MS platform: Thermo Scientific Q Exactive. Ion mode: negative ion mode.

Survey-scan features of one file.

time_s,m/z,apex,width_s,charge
144,213.114,4.2e5,5,-
144,316.185,4.2e5,4,-
144,188.952,3.9e5,3,-
144,247.083,3.1e5,2,-
144,384.247,3.0e5,2,-
144,325.094,3.0e5,2,-
144,300.263,1.2e6,6,-
144,233.155,1.1e6,6,-
144,197.155,4.4e5,4,-
144,157.051,3.9e5,5,-
144,127.077,3.4e5,5,-
145,259.082,1.8e6,6,-
145,283.413,1.4e6,2,-
145,255.360,1.2e6,3,-
145,167.038,6.6e5,7,-
145,166.044,4.7e5,5,-
145,443.248,4.2e5,6,-
145,223.098,3.6e5,6,-
145,359.223,3.5e5,3,-
145,462.255,6.8e5,5,-
145,153.092,5.1e5,9,-
145,319.228,1.3e6,9,-
145,244.101,1.1e6,5,-
145,923.505,7.5e5,5,-
145,415.307,2.7e5,2,-
145,260.086,2.5e5,2,-
146,385.296,1.7e6,7,-
146,149.010,9.6e5,6,-
146,225.062,7.9e5,9,-
146,352.125,4.7e5,4,-
146,257.176,1.3e6,6,-
146,295.192,1.1e6,9,-
146,312.227,8.8e5,7,-
146,258.143,5.4e5,5,-
146,356.253,4.8e5,6,-
146,267.197,4.4e5,5,-
146,151.076,3.8e5,5,-
146,300.154,3.3e5,4,-
146,400.316,3.2e5,2,-
147,924.508,4.4e5,4,-
147,276.117,3.4e5,4,-
147,166.040,9.8e5,6,-
147,387.098,4.2e5,8,-
147,87.045,3.3e5,6,-
147,303.182,3.1e5,2,-
147,137.024,2.9e5,2,-
147,265.181,4.8e5,6,-
147,213.041,3.8e5,6,-
147,343.169,3.4e5,2,-
148,297.048,6.8e5,7,-
148,329.233,1.7e6,6,-
148,231.124,1.3e6,4,-
148,253.181,1.2e6,8,-
148,242.176,8.4e5,6,-
148,221.155,7.5e5,5,-
148,140.919,4.7e5,2,-
148,142.917,4.3e5,3,-
148,386.300,4.1e5,5,-
148,337.202,3.7e5,3,-
148,272.159,3.5e5,3,-
148,479.374,1.6e6,6,-
148,339.218,1.5e6,11,-
148,399.312,1.3e6,6,-
148,397.259,1.2e6,16,-
148,91.022,1.1e6,6,-
148,353.233,8.1e5,14,-
148,285.244,7.0e5,5,-
148,283.415,6.7e5,2,-
148,497.385,6.7e5,8,-
148,411.203,4.6e5,9,-
148,361.239,4.5e5,2,-
148,208.062,4.5e5,4,-
149,315.075,1.5e6,5,-
149,613.506,1.0e6,3,-
149,417.001,6.3e5,2,-
149,323.186,6.1e5,7,-
149,639.557,5.7e5,3,-
149,336.131,4.3e5,2,-
149,455.338,1.5e6,7,-
149,209.155,1.3e6,5,-
149,637.542,6.2e5,5,-
149,525.380,4.9e5,14,-
149,447.063,4.6e5,1,-
149,453.359,3.6e5,5,-
149,215.056,1.3e6,9,-
149,441.323,1.0e6,14,-
149,367.212,9.1e5,15,-
149,411.275,8.6e5,11,-
149,539.395,7.3e5,5,-
149,483.333,7.2e5,10,-
149,497.349,5.8e5,12,-
149,661.542,5.7e5,3,-
149,260.122,5.6e5,6,-
149,511.364,5.6e5,6,-
149,541.374,4.5e5,4,-
149,217.108,4.0e5,6,-
149,427.271,1.4e6,11,-
149,383.317,1.3e6,5,1
149,417.648,1.1e6,2,-
149,455.302,1.0e6,10,-
149,203.056,6.3e5,6,-
149,373.046,4.8e5,7,-
149,328.222,3.8e5,7,-
150,399.275,1.4e6,10,-
150,469.317,1.0e6,7,-
150,527.359,6.1e5,5,-
150,511.328,5.2e5,4,-
150,457.227,4.7e5,2,-
150,384.248,4.5e5,5,-
150,389.583,1.2e6,2,-
150,454.172,5.6e5,3,-
150,481.317,4.9e5,6,-
150,499.364,4.2e5,6,-
150,614.545,1.6e6,10,-
150,585.474,8.6e5,5,-
150,513.379,5.3e5,3,-
150,529.264,5.1e5,3,-
151,415.307,1.5e6,8,-
151,499.327,1.0e6,7,-
151,457.317,8.9e5,8,-
151,485.312,7.4e5,10,-
151,453.286,7.0e5,15,-
151,217.072,6.2e5,7,-
151,212.137,5.9e5,4,-
151,246.008,5.6e5,9,-
151,515.432,5.4e5,2,-
151,441.287,1.3e6,10,-
151,487.401,9.3e5,3,-
151,557.443,8.4e5,4,-
151,315.218,6.5e5,4,-
151,461.291,6.3e5,4,-
151,439.270,6.2e5,8,-
151,404.311,1.7e6,7,-
151,357.302,1.6e6,6,-
151,383.244,1.5e6,17,-
151,365.117,1.2e6,3,-
151,333.092,9.7e5,4,-
151,483.296,9.2e5,6,-
151,497.276,8.3e5,9,-
151,425.254,7.7e5,14,-
151,471.333,7.3e5,6,-
151,345.119,6.9e5,3,-
151,510.253,6.5e5,2,-
151,541.338,6.3e5,4,-
151,527.323,5.8e5,5,-
151,100.737,5.3e5,4,-
152,325.129,1.4e6,13,-
152,499.292,1.2e6,9,-
152,401.292,1.0e6,8,-
152,335.223,8.6e5,8,-
152,501.235,8.6e5,13,-
152,365.197,6.2e5,5,-
152,199.134,6.2e5,4,-
152,453.213,5.5e5,4,-
152,531.274,1.4e6,5,-
152,416.992,1.2e6,2,-
152,469.280,9.5e5,10,-
152,117.019,9.2e5,7,-
152,560.399,6.9e5,4,-
152,461.204,6.7e5,5,-
152,331.104,5.1e5,4,-
152,381.193,1.8e6,5,-
152,299.077,1.5e6,6,-
152,369.228,1.3e6,11,-
152,471.223,1.3e6,13,-
152,471.297,1.1e6,10,-
152,297.153,9.2e5,7,-
152,337.166,8.9e5,13,-
152,389.998,8.0e5,5,-
152,339.109,7.3e5,2,-
152,381.229,7.3e5,12,-
152,453.249,7.0e5,8,-
152,511.255,6.5e5,5,-
152,400.242,6.4e5,3,-
152,314.242,6.0e5,2,-
152,159.103,5.4e5,6,-
152,213.113,4.7e5,2,-
152,695.565,1.6e6,5,1
152,396.277,1.5e6,6,-
152,325.184,1.5e6,6,-
152,669.163,1.1e6,5,-
152,496.274,9.7e5,4,-
152,497.312,8.5e5,7,-
152,387.275,8.3e5,10,-
152,501.307,8.3e5,12,-
152,339.200,8.1e5,6,-
152,511.305,7.8e5,3,-
152,119.017,7.8e5,24,-
152,337.129,7.7e5,6,-
152,357.119,7.6e5,14,-
152,265.148,7.4e5,5,-
152,410.222,6.8e5,3,-
152,633.511,6.7e5,5,-
152,499.219,6.4e5,2,-
152,267.160,6.1e5,15,-
152,323.114,5.8e5,5,-
153,519.282,1.2e6,7,-
153,262.620,1.1e6,6,-
153,179.035,9.1e5,7,-
153,224.919,8.0e5,7,-
153,609.510,6.7e5,9,-
153,439.307,6.5e5,5,-
153,395.171,6.3e5,5,-
153,275.046,6.0e5,4,-
153,543.318,5.9e5,2,-
153,355.213,1.6e6,20,-
153,667.533,1.5e6,5,1
153,228.169,1.5e6,5,-
153,383.208,1.4e6,12,-
153,441.249,1.4e6,11,-
153,417.643,1.1e6,4,-
153,405.178,1.0e6,13,-
153,499.254,8.7e5,12,-
153,383.136,7.7e5,11,-
153,289.093,7.2e5,14,-
153,136.991,6.5e5,10,-
153,349.203,5.9e5,2,-
153,467.229,5.4e5,3,-
153,78.941,5.3e5,4,-
153,497.238,4.8e5,3,-
153,297.171,1.7e6,16,-
153,373.259,1.6e6,8,-
153,429.249,1.4e6,15,-
153,445.209,1.4e6,14,-
153,429.286,1.2e6,9,-
153,498.290,1.2e6,5,-
153,455.230,1.1e6,11,-
153,501.270,1.1e6,13,-
153,126.905,9.9e5,14,-
153,189.004,9.8e5,6,-
153,455.266,9.5e5,11,-
153,532.367,8.9e5,4,-
153,513.307,7.2e5,10,-
153,353.125,7.1e5,11,-
153,258.117,6.7e5,3,-
153,547.275,6.7e5,5,-
153,439.197,6.5e5,8,-
153,413.146,5.2e5,3,-
154,167.035,1.8e6,9,-
154,457.281,1.6e6,8,-
154,385.260,1.4e6,13,-
154,191.108,1.4e6,7,-
154,301.093,1.1e6,26,-
154,413.255,1.1e6,17,-
154,469.245,9.6e5,13,-
154,544.430,8.6e5,5,-
154,515.250,7.7e5,14,-
154,443.301,6.7e5,10,-
154,372.276,6.5e5,6,-
154,557.333,5.8e5,3,-
154,245.067,1.3e6,16,-
154,415.271,1.1e6,10,-
154,485.276,9.9e5,12,-
154,353.197,7.7e5,21,-
154,101.061,7.6e5,2,-
154,390.586,6.8e5,3,-
154,227.056,6.0e5,5,-
154,80.894,5.6e5,1,-
154,287.187,1.8e6,12,-
154,263.628,1.2e6,7,-
154,429.195,1.0e6,9,-
154,483.224,6.7e5,9,-
154,277.108,5.4e5,3,-
154,531.244,4.4e5,2,-
155,323.151,1.0e6,13,-
155,455.193,7.8e5,12,-
155,215.129,6.0e5,4,-
155,413.219,1.8e6,13,-
155,243.197,1.0e6,4,-
155,367.177,1.0e6,12,-
155,411.165,7.4e5,16,-
155,529.302,6.1e5,9,-
155,487.291,6.0e5,15,-
155,527.286,5.7e5,3,-
155,231.124,5.5e5,4,-
155,356.179,5.1e5,5,-
155,459.224,1.5e6,13,-
155,443.265,1.4e6,13,-
155,353.162,1.3e6,15,-
155,339.182,1.3e6,13,-
155,471.260,1.3e6,12,-
155,441.213,1.3e6,12,-
155,489.235,1.2e6,14,-
155,397.222,1.1e6,13,-
155,311.187,1.1e6,14,-
155,477.235,9.3e5,13,-
155,571.458,9.1e5,5,-
155,469.208,8.5e5,13,-
155,529.265,8.0e5,11,-
155,517.302,7.8e5,12,-
155,445.281,7.4e5,12,-
155,179.038,7.3e5,22,-
155,393.228,7.2e5,3,-
155,418.600,7.1e5,2,-
155,425.182,7.1e5,9,-
155,381.156,7.1e5,5,-
155,414.185,4.5e5,2,-
155,444.232,4.4e5,3,-
156,279.124,1.4e6,7,-
156,231.992,1.3e6,7,-
156,457.209,1.3e6,12,-
156,517.266,1.1e6,12,-
156,363.204,9.8e5,10,-
156,485.239,9.6e5,12,-
156,531.282,9.1e5,7,-
156,242.148,8.7e5,8,-
156,357.207,7.2e5,3,-
156,485.204,6.0e5,6,-
156,284.159,5.5e5,2,-
156,387.239,1.8e6,9,-
156,343.213,1.8e6,15,-
156,427.233,1.2e6,14,-
156,413.197,8.8e5,6,-
156,199.170,4.9e5,8,-
156,475.255,1.7e6,12,-
156,443.193,1.2e6,14,-
156,429.177,1.0e6,13,-
156,503.286,8.6e5,13,-
156,415.162,8.2e5,14,-
156,351.145,6.3e5,7,-
156,443.229,1.7e6,13,-
156,461.239,1.7e6,10,-
156,369.155,1.7e6,12,-
156,459.260,1.6e6,10,-
156,417.047,1.6e6,4,-
156,383.172,1.6e6,14,-
156,229.181,1.5e6,6,-
156,327.182,1.5e6,13,-
156,325.166,1.5e6,15,-
156,399.166,1.5e6,12,-
156,385.151,1.5e6,11,-
156,333.229,1.5e6,5,-
156,311.114,1.2e6,14,-
156,434.321,1.0e6,5,-
156,416.201,9.7e5,10,-
156,284.122,9.7e5,9,-
156,425.219,8.6e5,11,-
156,403.161,7.9e5,12,-
156,402.222,7.7e5,7,-
156,347.135,7.7e5,12,-
156,346.160,7.6e5,8,-
156,441.176,7.5e5,12,-
156,543.281,6.3e5,5,-
156,325.239,6.3e5,5,-
156,395.171,6.1e5,4,-
156,159.103,5.2e5,6,-
156,87.045,4.9e5,9,-
156,116.072,4.8e5,3,-
157,403.270,1.3e6,7,-
157,416.238,8.7e5,7,-
157,545.260,5.7e5,5,-
157,342.273,5.5e5,2,-
157,359.136,1.3e6,11,-
157,371.135,1.4e6,8,-
157,101.024,1.2e6,41,-
157,401.255,9.9e5,11,-
157,487.219,9.7e5,12,-
157,505.229,6.0e5,4,-
157,533.297,5.4e5,3,-
157,145.014,5.0e5,5,-
157,406.217,4.4e5,3,-
158,445.199,1.6e6,4,1
158,363.167,1.4e6,11,-
158,323.114,5.2e5,4,-
158,193.087,4.9e5,2,-
158,389.546,1.5e6,2,-
158,125.061,1.5e6,9,-
158,281.140,1.3e6,12,-
158,135.045,1.0e6,7,-
158,153.056,9.7e5,12,-
158,237.077,7.4e5,9,-
158,397.151,5.0e5,5,-
158,145.087,1.8e6,7,-
158,311.150,1.6e6,17,-
158,445.245,1.6e6,15,-
158,487.255,1.5e6,11,-
158,153.092,1.5e6,9,-
158,417.177,1.3e6,13,-
158,489.270,1.3e6,8,-
158,358.196,1.2e6,9,-
158,473.275,1.2e6,10,-
158,309.135,9.6e5,12,-
158,125.097,9.4e5,9,-
158,373.046,9.3e5,5,-
158,435.224,8.8e5,7,-
158,478.226,7.9e5,5,-
158,269.249,6.7e5,9,-
158,265.108,6.6e5,7,-
158,374.155,6.2e5,2,-
158,209.082,6.1e5,6,-
158,137.097,6.1e5,7,-
158,436.141,5.9e5,2,-
158,284.159,5.0e5,2,-
159,303.109,1.4e6,9,-
159,345.228,1.4e6,8,-
159,163.076,1.2e6,10,-
159,491.251,1.1e6,7,-
159,373.224,1.1e6,15,-
159,295.155,8.2e5,14,-
159,95.050,6.5e5,6,-
